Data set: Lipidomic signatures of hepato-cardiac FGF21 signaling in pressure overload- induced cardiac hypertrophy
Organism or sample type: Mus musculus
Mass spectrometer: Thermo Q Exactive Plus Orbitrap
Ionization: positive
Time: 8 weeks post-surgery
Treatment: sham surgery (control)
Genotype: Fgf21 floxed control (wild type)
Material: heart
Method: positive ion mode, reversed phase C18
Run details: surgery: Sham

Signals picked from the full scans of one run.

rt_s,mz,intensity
972,269.1761,7.4e5
975,228.1344,7.5e5
979,266.1976,9.0e5
979,224.1869,7.5e5
979,272.2121,6.6e5
981,236.1397,7.9e5
981,242.1499,7.3e5
981,284.1969,5.8e5
982,236.1948,6.7e5
984,272.1969,5.8e5
986,202.1077,6.5e5
990,313.2121,6.5e5
991,284.2122,7.0e5
991,280.2383,6.2e5
993,291.2372,7.3e5
993,310.2125,6.7e5
993,793.5727,5.7e5
995,259.1654,6.4e5
998,396.3323,7.2e5
998,308.1969,7.1e5
998,202.1804,6.7e5
998,285.2174,5.7e5
1000,178.1076,9.2e5
1000,233.1287,7.7e5
1002,157.0973,6.8e5
1002,221.2015,6.5e5
1002,280.2213,6.1e5
1004,152.1436,7.3e5
1004,272.1970,6.8e5
1004,305.2450,6.6e5
1004,924.6481,6.6e5
1006,188.1648,6.9e5
1007,223.1554,8.6e5
1009,155.1545,6.8e5
1009,348.2952,6.4e5
1009,202.1804,6.1e5
1011,163.0868,8.0e5
1011,284.1970,7.7e5
1011,236.1397,6.9e5
1011,266.1976,6.8e5
1015,209.1762,8.1e5
1015,228.1344,7.4e5
1016,214.1188,8.0e5
1016,298.2125,6.0e5
1018,272.1758,6.4e5
1020,279.1816,8.5e5
1022,252.1788,8.4e5
1024,152.1265,7.3e5
1025,268.2383,6.7e5
1032,208.1698,9.1e5
1034,193.1612,7.4e5
1034,793.5730,7.0e5
1034,205.1615,6.3e5
1034,202.1804,5.9e5
1036,284.2122,6.9e5
1038,310.2125,7.1e5
1038,321.2173,5.8e5
1039,221.2015,6.1e5
1043,193.1532,6.1e5
1047,529.3683,6.8e5
1048,482.4057,7.1e5
1048,266.1977,7.1e5
1052,340.3939,7.6e5
1052,295.2492,7.0e5
1052,272.1758,6.8e5
1054,152.1436,8.0e5
1054,183.1573,7.1e5
1054,330.2652,6.5e5
1054,254.1500,6.3e5
1055,236.1950,6.8e5
1057,160.0970,8.0e5
1057,313.2122,6.9e5
1059,284.2525,8.6e5
1059,168.1215,7.6e5
1059,236.1398,7.1e5
1059,263.1391,6.6e5
1061,205.1614,7.2e5
1063,256.1657,8.1e5
1064,272.1970,7.1e5
1064,280.2383,7.0e5
1064,284.2122,6.9e5
1064,263.1947,6.4e5
1066,238.1439,8.0e5
1066,157.0973,6.6e5
1068,228.1345,7.9e5
1071,159.1211,7.2e5
1071,197.1844,6.8e5
1073,297.2288,7.1e5
1077,529.3680,7.2e5
1077,202.1077,6.9e5
1077,158.1370,6.8e5
1077,193.1612,6.5e5
1077,269.1496,6.5e5
1077,307.2378,6.2e5
1080,151.1120,8.3e5
1080,242.1500,6.4e5
1082,280.2212,7.2e5
1082,221.2014,6.7e5
1086,202.1804,7.5e5
1087,157.0973,6.4e5
